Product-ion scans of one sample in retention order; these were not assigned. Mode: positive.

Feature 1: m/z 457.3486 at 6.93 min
123.1205[0.10];
177.0680[0.10];
193.0550[0.06];
207.2585[0.09];
211.9669[0.08];
212.9823[0.07];
223.0973[0.07];
248.0523[0.07];
261.1384[0.10];
262.1299[0.07];
275.9179[0.09];
285.3130[0.07];
288.9553[0.06];
295.1080[0.08];
299.2940[0.08];
313.9302[0.08];
382.8192[0.08];
398.4748[0.07];
411.3624[0.08];
416.3507[0.06];
446.5204[0.09];
457.3464[1.00]

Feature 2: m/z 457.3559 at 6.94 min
129.9845[0.74];
179.1289[0.83];
184.8855[0.74];
198.1234[0.72];
206.1508[0.66];
218.8720[0.69];
225.2007[0.62];
237.9505[0.95];
245.2138[0.84];
261.1243[0.55];
277.0261[0.67];
295.1743[0.83];
299.7689[0.64];
301.8193[0.64];
313.2037[1.00];
321.9214[0.79];
331.2137[0.76];
355.1177[0.67];
362.6510[0.62];
366.1121[0.91];
415.2097[0.59];
450.8579[0.78]

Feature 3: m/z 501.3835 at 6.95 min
72.8946[0.54];
120.9897[0.72];
123.0828[0.69];
133.1026[0.58];
169.0459[0.62];
172.1133[1.00];
174.0982[0.58];
193.1183[0.60];
199.2483[0.71];
209.0759[0.72];
213.1040[0.65];
297.8594[0.58];
298.7016[0.62];
305.1721[0.74];
359.2705[0.74];
379.0932[0.63];
379.1552[0.69];
402.0579[0.62];
415.3638[0.82];
433.3287[0.63];
495.1712[0.66];
499.3965[0.68]

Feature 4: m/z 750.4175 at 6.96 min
118.1128[0.19];
184.8828[0.20];
226.9543[0.22];
246.1622[0.21];
251.0987[0.23];
263.0907[0.20];
279.0871[0.19];
307.0840[0.25];
331.1521[0.22];
342.0898[0.22];
685.4227[0.88];
685.4955[0.26];
685.7353[0.20];
686.4392[0.48];
687.4459[0.27];
693.3564[0.21];
696.9025[0.23];
709.3693[1.00];
710.3771[0.75];
711.3864[0.54];
712.3810[0.36];
714.4235[0.20]

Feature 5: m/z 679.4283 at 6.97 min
219.1754[0.15];
260.2928[0.09];
283.2153[0.11];
327.0795[0.12];
383.1402[0.21];
384.1434[0.14];
401.2203[0.13];
439.2021[0.34];
440.2001[0.23];
441.2056[0.12];
495.2658[1.00];
496.2688[0.35];
537.2349[0.09];
550.7898[0.10];
551.3190[0.44];
552.3243[0.41];
553.3246[0.16];
607.3889[0.39];
608.3862[0.10];
650.5038[0.10];
663.4547[0.19];
677.4569[0.12]

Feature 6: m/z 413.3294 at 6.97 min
102.9291[0.72];
119.0861[0.82];
137.0651[1.00];
147.1191[0.72];
159.1170[0.90];
170.1112[0.78];
177.1340[0.70];
178.1500[0.88];
210.0815[0.70];
219.1136[0.90];
225.1171[0.76];
252.1438[0.78];
265.9263[0.72];
269.0247[0.64];
287.0191[0.82];
323.0545[0.88];
350.2662[0.78];
369.2263[0.82];
374.2109[0.64];
381.1771[0.88];
396.2723[0.78];
401.1167[0.68]

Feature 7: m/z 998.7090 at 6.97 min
45.9901[0.07];
195.0927[0.06];
219.7475[0.09];
225.1253[0.09];
232.0378[0.08];
240.2649[0.06];
278.1138[0.06];
289.8929[0.09];
333.2834[0.07];
333.3339[0.07];
335.1611[0.06];
336.2510[1.00];
337.1034[0.10];
337.2558[0.22];
340.1857[0.06];
384.9713[0.06];
428.2025[0.06];
663.8766[0.07];
679.3762[0.07];
680.4089[0.06];
685.4353[0.17];
686.4474[0.09]

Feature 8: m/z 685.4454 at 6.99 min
121.0928[0.52];
157.1051[0.65];
384.1490[0.68];
385.1477[0.84];
396.2372[0.55];
402.2342[0.50];
430.1451[0.63];
440.1967[0.87];
441.2085[0.59];
469.5243[0.51];
496.2817[0.57];
497.2619[0.84];
503.3369[0.51];
518.9370[0.50];
573.6874[0.56];
574.2643[0.55];
603.5165[0.57];
609.5554[0.57];
622.7708[0.58];
669.3452[0.51];
682.4167[1.00];
683.5544[0.75]

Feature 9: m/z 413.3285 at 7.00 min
104.0652[0.61];
119.0827[1.00];
135.0826[0.55];
143.0811[0.54];
147.1168[0.49];
159.1172[0.78];
161.1270[0.46];
163.1189[0.55];
171.0967[0.78];
184.8344[0.78];
197.8632[0.46];
216.2743[0.55];
218.1046[0.70];
268.8851[0.54];
269.0190[0.52];
276.0601[0.81];
286.8548[0.85];
287.0267[0.60];
332.1047[0.73];
366.2765[0.72];
397.2362[0.48];
410.4023[0.58]

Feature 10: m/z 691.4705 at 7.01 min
95.0826[0.35];
129.9892[0.29];
240.9105[0.22];
284.0436[0.29];
285.1886[0.24];
290.8463[0.24];
329.1650[0.24];
331.2482[0.26];
336.8100[0.23];
354.2749[0.27];
363.1665[0.25];
411.2656[0.21];
416.9073[0.21];
552.3097[0.22];
569.3813[0.21];
575.8823[0.26];
577.3735[0.25];
684.4601[0.21];
687.4226[0.45];
688.4296[1.00];
689.4593[0.61];
691.4645[0.94]

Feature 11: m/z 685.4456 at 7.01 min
94.0354[0.36];
176.1316[0.36];
496.2638[0.47];
497.2693[1.00];
498.2678[0.43];
551.3069[0.45];
552.3359[0.49];
681.0635[0.40]

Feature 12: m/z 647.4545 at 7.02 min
120.1026[0.20];
163.0831[0.26];
167.0645[0.19];
182.0497[0.27];
184.8857[0.19];
195.0678[0.29];
230.1530[0.20];
240.1417[0.20];
293.2234[0.19];
294.1396[0.23];
419.7727[0.27];
423.2006[0.28];
461.2587[0.51];
475.3093[0.21];
479.2688[0.22];
481.3756[0.22];
535.3218[1.00];
535.4698[0.20];
537.3292[0.36];
587.4210[0.20];
635.1689[0.20];
644.2905[0.20]

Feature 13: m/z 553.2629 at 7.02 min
153.0576[0.38];
175.9758[0.43];
209.1998[0.39];
228.2276[0.36];
245.9595[0.48];
255.9793[0.49];
267.1579[0.37];
285.0203[0.35];
287.1445[0.41];
299.3419[0.46];
322.2003[0.38];
341.9428[0.36];
388.2704[0.37];
409.1529[0.43];
419.1877[1.00];
421.8018[0.38];
438.2983[0.39];
495.2424[0.44];
499.3212[0.44];
505.8937[0.36];
551.3453[0.71];
551.6498[0.38]

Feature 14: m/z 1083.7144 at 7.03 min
153.0546[0.03];
178.8787[0.03];
188.7813[0.02];
301.0662[0.02];
309.1293[0.03];
379.4695[0.02];
391.8081[0.02];
419.2708[0.03];
421.2556[1.00];
422.2583[0.17];
423.2500[0.03];
423.2717[0.04];
424.2532[0.02];
424.8116[0.03];
425.2118[0.02];
425.2864[0.21];
495.2646[0.03];
553.2316[0.02];
685.4296[0.12];
686.4349[0.05];
687.4410[0.03]

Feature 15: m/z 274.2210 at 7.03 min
107.0917[0.06];
115.0571[0.06];
133.0453[0.06];
158.0819[0.06];
159.0769[0.08];
159.0970[0.07];
163.9408[0.08];
175.0976[0.06];
186.0916[0.08];
191.8896[0.07];
203.1216[0.12];
214.1257[0.07];
220.1283[0.07];
228.1397[0.11];
230.1530[0.19];
231.1574[0.06];
244.1663[0.18];
245.1778[0.12];
258.1835[1.00];
259.1894[0.53];
260.1939[0.09];
264.7560[0.08]

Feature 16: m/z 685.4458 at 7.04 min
383.1358[0.66];
385.1499[0.32];
398.3992[0.33];
439.2046[0.32];
440.2043[0.42];
441.2115[0.48];
466.9745[0.30];
495.3047[0.41];
496.2690[0.56];
497.2664[1.00];
553.3508[0.39];
604.5924[0.39];
609.4043[0.34];
629.4240[0.35];
633.8458[0.30];
640.6435[0.32];
650.4791[0.30];
672.2711[0.36];
679.5377[0.30];
683.4214[0.39]

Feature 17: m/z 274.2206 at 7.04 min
51.0785[0.06];
61.0706[0.06];
117.8579[0.06];
149.0996[0.06];
170.0906[0.06];
174.0971[0.07];
176.1290[0.06];
177.1686[0.07];
184.1045[0.06];
217.1400[0.06];
230.1508[0.19];
230.1687[0.10];
232.1624[0.07];
244.1680[0.22];
255.7598[0.08];
258.1861[0.83];
258.2382[0.07];
259.1930[0.34];
259.2244[0.07];
260.1957[0.15];
265.3070[0.07];
274.2165[1.00]

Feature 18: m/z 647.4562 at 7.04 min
107.9693[0.08];
151.0501[0.07];
176.1105[0.08];
179.0785[0.07];
190.1265[0.08];
211.0637[0.07];
226.1099[0.07];
253.0107[0.08];
322.1648[0.07];
376.2469[0.07];
434.2910[0.07];
440.0295[0.08];
497.8150[0.08];
534.9728[0.09];
535.3221[0.32];
536.3282[0.16];
536.4423[0.08];
591.3932[0.09];
606.3702[0.08];
644.9427[0.09];
645.4672[0.08];
647.4479[1.00]

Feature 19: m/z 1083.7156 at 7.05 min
172.1396[0.04];
227.1274[0.07];
283.2625[0.05];
293.1623[0.04];
307.9150[0.04];
309.1250[0.07];
311.1385[0.04];
334.8986[0.05];
343.6824[0.04];
355.1632[0.04];
414.3225[0.04];
421.2546[1.00];
422.2601[0.29];
423.2750[0.07];
424.2657[0.05];
424.2815[0.04];
425.2315[0.04];
425.2906[0.25];
426.2945[0.07];
685.4362[0.05];
686.4470[0.04];
687.4470[0.04]

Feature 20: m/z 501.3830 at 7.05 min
95.0903[0.78];
123.1139[0.85];
186.9864[0.91];
191.1433[0.74];
209.0129[0.72];
222.2004[0.89];
239.2174[0.76];
252.8746[0.69];
259.2762[0.78];
262.1460[0.70];
265.1482[0.67];
266.1408[0.81];
279.1473[0.83];
357.1201[0.67];
384.1208[0.69];
396.1658[1.00];
440.3928[0.72];
448.2590[0.83];
453.3129[0.80];
483.4917[0.89];
485.4587[0.69];
499.4023[0.69]

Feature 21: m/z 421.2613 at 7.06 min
100.9880[0.14];
107.0495[0.15];
121.0688[0.14];
125.0611[0.84];
135.0455[0.19];
147.1164[0.14];
153.0546[1.00];
154.0587[0.18];
156.0940[0.13];
171.0603[0.33];
181.1220[0.16];
191.1502[0.13];
248.0556[0.15];
248.1371[0.13];
267.9690[0.15];
291.0810[0.14];
309.1382[0.45];
353.6910[0.15];
361.2325[0.15];
392.2619[0.18];
397.1809[0.14];
421.2562[0.16]

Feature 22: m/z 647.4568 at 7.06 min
177.0840[0.49];
213.0812[0.48];
258.1432[0.41];
275.2012[0.42];
294.1277[0.42];
303.0764[0.51];
322.1650[0.49];
330.8284[0.42];
335.2122[0.48];
405.1937[0.63];
421.2403[0.54];
421.2691[0.60];
477.7849[0.44];
485.1303[0.51];
489.2862[0.49];
525.1855[0.46];
535.3280[1.00];
536.3270[0.51];
537.3048[0.44];
577.6512[0.44];
600.6355[0.51];
645.2770[0.50]

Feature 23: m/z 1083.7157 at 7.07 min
150.8986[0.02];
153.0551[0.15];
171.0645[0.08];
173.0706[0.02];
209.1195[0.03];
227.1276[0.03];
228.1308[0.02];
309.1306[0.06];
361.2368[0.04];
420.2792[0.02];
421.2557[1.00];
422.2589[0.24];
423.2631[0.09];
424.2801[0.03];
425.2735[0.03];
685.4271[0.11];
686.4321[0.06];
687.4584[0.03]

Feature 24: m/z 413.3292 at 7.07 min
125.0593[0.16];
133.0845[0.10];
135.0457[0.17];
147.1162[0.07];
153.0546[0.08];
173.1440[0.09];
177.0655[0.07];
211.8656[0.07];
253.1376[0.09];
269.0191[0.08];
287.0388[0.07];
288.6917[0.13];
289.0367[0.10];
290.0561[0.09];
292.1003[0.09];
305.0616[0.08];
326.9266[0.08];
338.2326[0.08];
358.9959[0.09];
373.2651[0.07];
394.7729[0.07];
413.3240[1.00]

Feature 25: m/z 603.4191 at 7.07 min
56.9028[0.83];
117.0857[0.72];
151.0723[0.79];
153.0529[0.94];
248.1058[0.72];
258.1048[0.75];
259.1643[0.74];
266.0891[0.92];
266.1443[1.00];
340.2855[0.66];
385.1790[0.85];
387.3069[0.72];
422.2563[0.68];
425.2882[0.68];
437.2204[0.70];
443.0536[0.79];
451.1801[0.64];
465.1875[0.79];
523.9593[0.72];
557.3826[0.85];
585.3640[0.81];
586.6021[0.77]

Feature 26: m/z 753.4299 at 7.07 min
219.1052[0.27];
253.0711[0.29];
261.0807[0.42];
307.0811[0.30];
317.1796[0.26];
390.2777[0.27];
477.8414[0.26];
643.1301[0.29];
685.4294[0.88];
686.4316[0.71];
687.4555[0.30];
691.4034[0.30];
693.3447[0.60];
695.3622[0.27];
696.3630[0.31];
709.3807[0.93];
709.7390[0.37];
710.3814[0.48];
711.3826[1.00];
712.3737[0.89];
713.3826[0.43];
751.5140[0.29]

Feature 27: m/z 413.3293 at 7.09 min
72.9321[0.40];
97.0705[0.40];
106.1013[0.37];
107.0512[1.00];
133.0959[0.39];
135.0430[0.87];
147.1169[0.38];
153.0580[0.57];
161.1295[0.59];
171.0836[0.52];
184.8885[0.37];
199.0492[0.50];
212.9658[0.38];
226.1638[0.50];
236.1123[0.44];
241.7885[0.40];
250.0845[0.38];
251.0160[0.68];
257.1558[0.51];
287.0348[0.69];
293.0703[0.40];
329.0938[0.41]

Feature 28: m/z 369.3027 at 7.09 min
62.0387[0.08];
112.1215[0.64];
123.1183[0.63];
146.0724[0.78];
149.0947[1.00];
151.0208[0.63];
164.1525[0.48];
182.9074[0.30];
208.1333[0.52];
208.7914[0.83];
208.8834[0.14];
220.8673[0.81];
223.1329[0.69];
228.1315[0.58];
280.9626[0.50];
298.1450[0.53];
323.1229[0.61];
339.2103[0.47]

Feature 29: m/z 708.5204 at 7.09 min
153.0331[0.12];
205.0865[0.16];
219.0624[0.12];
303.0172[0.14];
327.0790[0.15];
331.1105[0.12];
349.0942[0.13];
383.1368[0.35];
435.6774[0.13];
439.2018[0.38];
440.2066[0.25];
495.2692[1.00];
495.3240[0.13];
548.0099[0.19];
551.3326[0.49];
552.3284[0.33];
607.3862[0.53];
608.3876[0.21];
618.7787[0.12];
663.4591[0.24];
665.4550[0.15];
684.4286[0.14]

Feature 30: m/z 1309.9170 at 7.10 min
211.0637[0.06];
309.1246[0.05];
408.6622[0.05];
483.7500[0.05];
535.2895[0.05];
535.3295[0.09];
551.9494[0.05];
607.3557[0.05];
637.3431[0.05];
647.3560[0.06];
647.4472[1.00];
648.4512[0.69];
649.2564[0.06];
649.4575[0.22];
650.4658[0.07];
650.4959[0.05];
652.2977[0.05];
685.4167[0.07];
686.4261[0.09];
703.7770[0.06];
850.1638[0.07];
855.5927[0.07]

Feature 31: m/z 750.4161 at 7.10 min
129.0763[0.19];
255.0632[0.15];
279.8760[0.16];
289.0804[0.16];
381.2241[0.17];
461.9902[0.17];
495.2761[0.16];
635.3800[0.17];
647.4623[0.16];
653.3099[0.16];
654.3188[0.19];
685.4363[0.44];
687.4182[0.19];
693.3147[0.34];
693.3619[0.30];
709.3750[1.00];
710.3813[0.39];
711.3767[0.37];
712.3617[0.24];
712.3698[0.30];
723.3896[0.16];
748.3975[0.15]

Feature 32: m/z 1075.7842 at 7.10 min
129.9915[0.21];
153.0552[0.19];
226.9547[0.32];
259.1605[0.20];
271.9058[0.15];
326.8651[0.16];
339.0894[0.18];
385.0966[0.19];
409.3464[0.18];
412.3115[0.18];
413.3247[1.00];
414.2806[0.24];
414.2961[0.16];
414.3248[0.32];
414.4359[0.18];
417.3557[0.18];
505.0707[0.15];
557.5324[0.17];
639.5760[0.18];
685.4457[0.76];
686.4379[0.28];
832.7170[0.24]

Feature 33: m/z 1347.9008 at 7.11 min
685.4335[1.00];
686.4383[0.40];
687.4399[0.11];
688.4458[0.02]

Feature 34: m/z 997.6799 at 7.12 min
335.2177[0.20];
336.2203[0.07];
685.4341[1.00];
686.4384[0.42];
687.4375[0.10];
688.4479[0.04]

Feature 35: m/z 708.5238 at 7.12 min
169.7973[0.15];
179.0624[0.15];
220.1372[0.18];
231.1459[0.16];
244.1213[0.25];
327.0845[0.37];
335.2299[0.16];
379.4655[0.17];
383.1335[0.43];
384.1371[0.31];
439.1982[0.74];
440.2034[0.46];
495.2653[1.00];
496.2743[0.36];
551.3232[0.63];
552.3307[0.26];
607.3063[0.15];
607.3896[0.35];
608.3942[0.58];
663.4557[0.37];
664.4576[0.31];
687.4849[0.18]

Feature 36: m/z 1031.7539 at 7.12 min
138.0619[0.10];
145.9617[0.14];
181.0279[0.11];
200.1992[0.10];
252.8713[0.13];
299.2318[0.10];
359.0029[0.14];
365.2843[0.13];
369.3012[1.00];
370.3097[0.17];
374.3073[0.14];
375.1549[0.12];
412.8368[0.11];
421.2502[0.12];
439.2113[0.10];
450.2963[0.11];
607.6938[0.11];
617.1406[0.14];
666.3356[0.11];
685.4386[0.22];
690.3665[0.13];
868.6120[0.10]

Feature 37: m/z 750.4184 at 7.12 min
181.1645[0.13];
209.1422[0.14];
229.9839[0.13];
333.0712[0.14];
335.1993[0.13];
344.9193[0.14];
379.2639[0.14];
385.2136[0.19];
387.2162[0.13];
423.7948[0.17];
470.2745[0.13];
528.6981[0.13];
649.5501[0.19];
685.4497[0.38];
693.3442[0.51];
694.3380[0.19];
709.3750[1.00];
709.8129[0.13];
710.3812[0.49];
711.3830[0.65];
712.3779[0.29];
747.5207[0.13]

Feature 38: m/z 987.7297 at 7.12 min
86.9167[0.07];
157.1199[0.09];
158.9665[0.08];
185.8965[0.06];
187.0298[0.07];
244.7312[0.06];
262.0588[0.10];
325.1759[0.07];
325.2681[0.95];
326.2751[0.44];
327.1709[0.08];
414.3141[0.11];
607.3858[0.06];
611.8320[0.07];
617.9765[0.06];
685.4357[1.00];
686.4344[0.23];
686.5334[0.06];
687.4435[0.15];
688.4277[0.12];
710.6891[0.09];
754.4529[0.07]

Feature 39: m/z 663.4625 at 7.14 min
251.0486[0.11];
307.1029[0.06];
327.0770[0.30];
328.0794[0.09];
363.1729[0.05];
383.1399[0.53];
384.1411[0.14];
439.2036[0.86];
440.2053[0.17];
441.2096[0.11];
475.3901[0.03];
495.1815[0.03];
495.2645[1.00];
496.2681[0.45];
496.3572[0.03];
497.2700[0.07];
551.3275[0.51];
552.3315[0.23];
553.3315[0.07];
607.3879[0.15];
608.3857[0.09];
609.4141[0.04]

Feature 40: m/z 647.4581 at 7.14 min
69.0917[0.05];
95.0825[0.04];
185.0806[0.05];
195.8246[0.04];
223.0933[0.10];
247.8860[0.04];
332.0889[0.04];
334.0940[0.04];
335.1630[0.04];
335.2180[1.00];
336.2229[0.23];
347.1704[0.04];
349.7489[0.04];
367.1375[0.04];
401.2764[0.04];
403.2404[0.05];
423.1962[0.08];
434.2991[0.04];
473.8638[0.04];
535.3195[0.12];
536.3314[0.08];
537.3398[0.07]

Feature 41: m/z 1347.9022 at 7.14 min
685.4350[1.00];
686.4375[0.53];
687.4415[0.12];
688.4438[0.03]

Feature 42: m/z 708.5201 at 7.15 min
140.0687[0.15];
237.0725[0.20];
327.0741[0.34];
363.1871[0.19];
364.2070[0.15];
383.1249[0.29];
396.2052[0.22];
399.2111[0.37];
400.2226[0.40];
409.2276[0.16];
439.1962[1.00];
451.2725[0.15];
495.2662[0.76];
496.2731[0.27];
551.3287[0.98];
552.3228[0.31];
607.3781[0.60];
607.3878[0.16];
607.4731[0.16];
619.3875[0.18];
663.4539[0.21];
689.3995[0.16]

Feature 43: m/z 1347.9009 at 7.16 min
685.4351[1.00];
686.4376[0.45];
687.4404[0.11]

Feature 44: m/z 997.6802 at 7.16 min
95.0883[0.03];
133.0821[0.03];
201.1098[0.03];
268.9796[0.03];
319.0392[0.03];
332.3280[0.05];
334.2541[0.03];
335.2163[0.24];
336.2228[0.07];
336.2585[0.07];
338.2138[0.04];
339.2496[0.07];
369.4025[0.04];
663.4316[0.03];
669.7483[0.03];
675.4448[0.04];
685.4351[1.00];
686.3335[0.03];
686.4332[0.42];
687.4428[0.14];
688.4164[0.06];
688.4510[0.07]

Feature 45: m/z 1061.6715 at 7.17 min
138.0970[0.04];
156.1391[0.06];
252.8650[0.05];
264.2479[0.04];
278.1870[0.04];
309.7161[0.04];
343.1179[0.04];
355.2456[0.04];
380.7073[0.03];
397.2319[0.06];
399.2098[1.00];
400.2130[0.22];
401.2102[0.10];
402.2112[0.04];
402.3576[0.04];
403.3563[0.04];
404.9087[0.04];
475.6635[0.03];
537.4752[0.04];
685.4406[0.12];
687.4421[0.05];
792.2308[0.04]

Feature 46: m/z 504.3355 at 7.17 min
130.0279[0.33];
145.1021[0.37];
154.1158[0.32];
161.0940[0.33];
163.1204[0.33];
207.1094[0.33];
208.1344[0.40];
236.1302[0.63];
252.1155[0.32];
254.1326[0.34];
276.8806[0.34];
290.0455[0.36];
303.1557[0.32];
317.1331[0.33];
332.1723[0.44];
336.2219[0.32];
392.2035[0.31];
420.1113[0.32];
444.3088[1.00];
501.3714[0.61];
502.3760[0.32];
504.3318[0.77]

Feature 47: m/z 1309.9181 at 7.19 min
216.9241[0.05];
233.0179[0.04];
285.9650[0.04];
378.2874[0.04];
423.2046[0.04];
425.2337[0.04];
479.2813[0.05];
535.3177[0.12];
536.3271[0.05];
537.3435[0.05];
554.8794[0.04];
582.5295[0.05];
632.7778[0.05];
636.7341[0.05];
647.4483[1.00];
648.4493[0.54];
648.9490[0.05];
649.4698[0.25];
652.4338[0.05];
686.4399[0.04];
687.4194[0.05];
1192.7898[0.04]

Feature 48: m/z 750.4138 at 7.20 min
140.9296[0.08];
187.0813[0.09];
206.0964[0.08];
228.0800[0.08];
287.1104[0.09];
290.0146[0.09];
387.1923[0.11];
523.8195[0.09];
653.3441[0.08];
685.4289[0.22];
685.6516[0.08];
686.2562[0.09];
686.4417[0.15];
692.3962[0.09];
693.3130[0.18];
693.3477[0.10];
694.3448[0.12];
695.3553[0.14];
709.3738[1.00];
710.3799[0.32];
711.3746[0.46];
712.3760[0.23]

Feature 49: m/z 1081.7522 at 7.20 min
62.0339[0.21];
158.9663[0.20];
195.1120[0.21];
203.0902[0.23];
217.0736[0.23];
259.1636[0.20];
267.2585[0.21];
416.2738[0.53];
417.2847[0.44];
418.2898[1.00];
419.2847[0.43];
420.2841[0.50];
421.2151[0.36];
422.3615[0.23];
423.2906[0.20];
564.3524[0.21];
567.2971[0.20];
685.4232[0.81];
686.4303[0.43];
686.4675[0.20];
741.3564[0.28];
876.4536[0.23]

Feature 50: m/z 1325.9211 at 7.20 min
195.1732[0.10];
399.1775[0.10];
439.2021[0.18];
440.2166[0.10];
443.2409[0.10];
463.7878[0.10];
495.2625[0.63];
496.2669[0.40];
497.2281[0.10];
551.3305[0.65];
552.3319[0.41];
553.3461[0.11];
599.7026[0.10];
607.3203[0.11];
607.3840[0.51];
608.3904[0.25];
609.3967[0.22];
663.4531[1.00];
664.4561[0.62];
665.4510[0.11];
668.7311[0.11];
883.2250[0.11]

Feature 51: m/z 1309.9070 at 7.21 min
207.0977[0.03];
213.0718[0.04];
253.0652[0.03];
402.3213[0.03];
423.1898[0.04];
434.7675[0.03];
479.6780[0.03];
535.3213[0.10];
536.2977[0.03];
537.3530[0.04];
629.6977[0.03];
644.5123[0.03];
647.4460[1.00];
648.4510[0.55];
649.2790[0.03];
649.4638[0.21];
649.5750[0.03];
650.4591[0.10];
651.4709[0.04];
685.4206[0.06];
686.4301[0.05];
695.6998[0.03]

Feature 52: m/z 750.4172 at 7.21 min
159.0743[0.15];
171.0990[0.13];
255.0533[0.13];
289.0732[0.13];
381.3052[0.13];
394.2146[0.13];
432.1486[0.14];
551.3133[0.14];
685.4338[0.52];
686.4455[0.19];
687.4299[0.13];
691.4227[0.19];
693.3483[0.27];
695.3101[0.20];
695.3453[0.18];
700.1533[0.13];
703.4380[0.15];
709.3759[0.90];
710.3845[1.00];
711.3743[0.45];
712.3901[0.29];
713.3854[0.16]

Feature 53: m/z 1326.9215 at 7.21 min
261.9297[0.11];
293.0017[0.10];
311.8737[0.10];
440.2034[0.14];
486.6691[0.11];
495.2636[0.54];
496.2642[0.22];
511.9818[0.10];
528.7526[0.14];
541.9921[0.11];
551.3242[0.64];
552.3290[0.72];
553.3264[0.21];
607.3886[1.00];
608.3928[0.42];
663.4520[0.62];
664.4561[0.66];
664.8317[0.11];
665.4510[0.14];
685.4390[0.14];
686.4077[0.12];
1296.9497[0.12]

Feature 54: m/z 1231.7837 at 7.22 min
125.9432[0.32];
221.1096[0.30];
229.1514[0.28];
242.1969[0.28];
259.1738[0.31];
357.2098[0.30];
503.3047[0.28];
566.3969[0.29];
566.4457[0.29];
570.3826[0.37];
573.4111[0.34];
685.4323[0.32];
688.4898[0.29];
798.7642[0.32];
880.5065[0.32];
958.6049[0.29];
1069.8536[0.35];
1156.7003[0.34];
1157.6858[0.57];
1158.6840[1.00];
1159.7098[0.32];
1175.7240[0.32]

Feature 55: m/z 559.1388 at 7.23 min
145.9689[0.72];
163.0704[0.74];
173.1490[1.00];
177.1579[0.85];
208.0181[0.75];
224.1001[0.74];
265.9914[0.79];
269.0383[0.85];
271.9651[0.83];
281.0592[0.91];
285.0510[0.74];
287.9984[0.94];
314.1734[0.87];
361.1217[0.98];
405.4415[0.98];
475.1948[0.85];
501.3781[0.75];
519.3582[0.96];
521.8104[0.74];
532.2921[0.85];
556.5034[0.98];
557.3066[0.98]

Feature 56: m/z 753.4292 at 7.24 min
94.0641[0.16];
147.1206[0.17];
284.1004[0.17];
442.8142[0.17];
465.1997[0.18];
476.2584[0.19];
607.3898[0.16];
653.3265[0.19];
685.4272[1.00];
686.4424[0.23];
687.4333[0.26];
695.3323[0.20];
709.3779[0.75];
709.4906[0.22];
710.3786[0.55];
711.3815[0.69];
712.3717[0.38];
713.3769[0.17];
749.5029[0.25];
750.4938[0.24];
751.4687[0.19];
751.5112[0.17]

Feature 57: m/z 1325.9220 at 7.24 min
133.9767[0.10];
439.2016[0.24];
440.1963[0.12];
447.1891[0.09];
495.2661[0.78];
496.2637[0.12];
497.2619[0.11];
502.0111[0.11];
551.3287[0.92];
552.3266[0.28];
553.3293[0.14];
589.5600[0.10];
607.3922[0.67];
608.3925[0.33];
661.4127[0.12];
663.0056[0.10];
663.4520[1.00];
663.9899[0.10];
664.4437[0.34];
665.4391[0.13];
666.5034[0.10];
779.9044[0.10]

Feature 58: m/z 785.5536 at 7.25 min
47.0107[0.14];
96.0261[0.13];
101.0558[0.17];
101.0779[0.13];
107.0731[0.13];
118.1281[0.13];
121.0402[0.14];
122.0978[1.00];
123.0953[0.21];
124.0870[0.36];
439.2057[0.30];
454.2539[0.14];
454.2921[0.16];
495.2685[0.21];
551.3221[0.17];
551.3709[0.15];
552.2952[0.14];
552.3326[0.19];
647.4567[0.13];
685.4232[0.26];
687.4589[0.14];
691.3082[0.13]

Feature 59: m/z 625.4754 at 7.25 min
111.8644[0.29];
121.0620[0.27];
140.0098[0.26];
151.0818[0.25];
161.0602[0.32];
163.0718[0.45];
169.0927[0.25];
181.0470[1.00];
181.0839[0.26];
207.0625[0.34];
210.1047[0.32];
213.0768[0.30];
214.0669[0.27];
219.1078[0.28];
224.1210[0.29];
229.1426[0.28];
235.0620[0.70];
253.0679[0.41];
256.0207[0.29];
327.6571[0.28];
430.3057[0.28];
622.4249[0.44]

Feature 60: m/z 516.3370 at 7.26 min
101.0579[0.33];
124.1074[0.28];
138.0924[0.35];
147.1183[0.31];
148.1242[0.31];
157.1076[0.36];
175.1126[0.47];
202.1244[0.48];
219.1079[0.28];
220.1254[0.51];
233.0670[0.31];
238.1504[0.30];
248.1247[0.64];
261.1148[0.35];
288.1202[0.28];
344.1828[0.90];
400.2327[0.40];
401.2367[0.29];
404.2067[0.36];
405.2202[0.51];
456.3007[1.00];
457.3219[0.50]

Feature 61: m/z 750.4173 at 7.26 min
130.0891[0.14];
206.1111[0.14];
261.0949[0.14];
263.0975[0.14];
295.1153[0.14];
439.4368[0.14];
487.1838[0.14];
521.2062[0.17];
522.2458[0.14];
560.4405[0.18];
653.3152[0.17];
685.4343[0.75];
686.4349[0.24];
693.3446[0.17];
694.3500[0.25];
695.3502[0.20];
709.3793[1.00];
710.3818[0.54];
711.3840[0.97];
712.3843[0.40];
713.3710[0.34];
748.5370[0.14]

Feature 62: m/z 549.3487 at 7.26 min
144.9967[0.51];
161.1017[0.53];
162.0935[0.53];
190.1212[0.51];
198.0956[0.51];
225.0762[0.55];
245.1176[0.57];
265.0680[0.53];
276.1575[0.98];
296.3401[0.57];
307.0787[0.55];
315.2398[0.61];
336.1089[0.57];
377.1930[0.79];
392.2457[0.54];
398.1252[0.51];
434.2503[0.86];
434.2951[0.94];
463.8530[0.61];
489.2997[1.00];
506.3642[0.55];
546.3636[0.76]

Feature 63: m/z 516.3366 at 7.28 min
119.0798[0.31];
121.0647[0.31];
123.0432[0.30];
147.0819[0.33];
147.1136[0.29];
174.1281[0.28];
175.1089[0.73];
176.1131[0.26];
192.1337[0.32];
202.1225[1.00];
203.1230[0.26];
205.1163[0.26];
220.1329[0.38];
221.1242[0.29];
230.1147[0.32];
248.1257[0.89];
317.1783[0.25];
344.1825[0.45];
404.2075[0.57];
405.2201[0.27];
456.3062[0.83];
457.3105[0.31]

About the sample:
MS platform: maXis
Study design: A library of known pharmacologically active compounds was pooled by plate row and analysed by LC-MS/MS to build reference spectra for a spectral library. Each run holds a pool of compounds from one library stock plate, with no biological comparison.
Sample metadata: extract: methanol; run type: standard; dose: 10 µM
Title: NIH Pharmacologically Active Library
Repository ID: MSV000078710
